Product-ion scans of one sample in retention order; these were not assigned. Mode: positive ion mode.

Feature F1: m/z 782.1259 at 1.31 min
strong (>30%): 144.081
medium (5-30%): 161.106 622.031 145.086
weak (<5%): 162.111

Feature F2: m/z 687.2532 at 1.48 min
strong (>30%): 471.153 489.163
medium (5-30%): 291.076 472.157 255.056 490.168 273.064 473.161 471.085
weak (<5%): 453.107 363.109

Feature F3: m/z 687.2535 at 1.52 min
strong (>30%): 471.155 291.076
medium (5-30%): 489.161 472.157 273.065 255.057 453.140 490.162
weak (<5%): 473.146 292.079

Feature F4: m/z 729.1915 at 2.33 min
strong (>30%): 499.111 517.123
medium (5-30%): 500.120 305.055 287.045 481.100 501.113 275.057 269.032 518.123 482.102 278.045
weak (<5%): 384.072 519.122 251.023 323.069 385.077

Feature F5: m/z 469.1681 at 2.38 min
strong (>30%): 253.068 239.090
medium (5-30%): 240.092 255.060 254.074 257.100 273.058 182.080 253.108 251.127
weak (<5%): 453.146 221.069 251.032 181.080

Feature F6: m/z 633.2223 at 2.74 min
strong (>30%): 435.132
medium (5-30%): 453.143 436.136 273.065 255.055 237.045
weak (<5%): 437.140 454.147 291.076

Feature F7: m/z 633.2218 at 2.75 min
strong (>30%): 435.133
medium (5-30%): 273.065 436.137 453.143 255.055 237.043
weak (<5%): 454.146 437.139 274.069 291.075

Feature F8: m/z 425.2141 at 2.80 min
strong (>30%): 227.125 221.079
medium (5-30%): 225.109 228.127 222.082 255.054 273.066 237.043
weak (<5%): 152.071 209.117 259.094 397.184 191.107 259.071

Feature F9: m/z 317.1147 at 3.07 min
strong (>30%): 273.064 255.054 237.044 109.101
medium (5-30%): 153.091 274.068 256.059 247.084 227.076 199.100 107.087 291.074 238.046 211.062
weak (<5%): 229.075 181.086 81.068 199.147

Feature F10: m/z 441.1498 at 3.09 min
strong (>30%): 243.060 221.078 239.090 421.141 241.102 240.091
medium (5-30%): 273.063 222.082 255.055 199.097 422.150 109.102 259.076 237.044 244.060 207.027 163.038 135.082

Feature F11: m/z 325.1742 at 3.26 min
strong (>30%): 164.071 136.076
medium (5-30%): 182.081 165.072 311.116 105.071 187.112
weak (<5%): 323.149 178.085 260.129 202.086 219.111 225.096 235.128 210.091 137.078 208.988 265.100

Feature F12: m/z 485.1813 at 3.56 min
strong (>30%): 133.064 329.100
medium (5-30%): 311.092 283.098 134.069 330.105 265.085 251.067 293.084 312.095 431.151
weak (<5%): 449.159 105.070 223.079 267.068 241.087 267.118 299.087

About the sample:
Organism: Ceratotherium simum simum
Instrument: maXis
Preparation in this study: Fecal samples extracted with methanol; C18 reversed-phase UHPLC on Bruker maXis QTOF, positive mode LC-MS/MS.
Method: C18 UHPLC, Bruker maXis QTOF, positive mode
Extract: methanol
Material: feces
Study: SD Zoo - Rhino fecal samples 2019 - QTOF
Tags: rhino, transition, fecal metabolome
MassIVE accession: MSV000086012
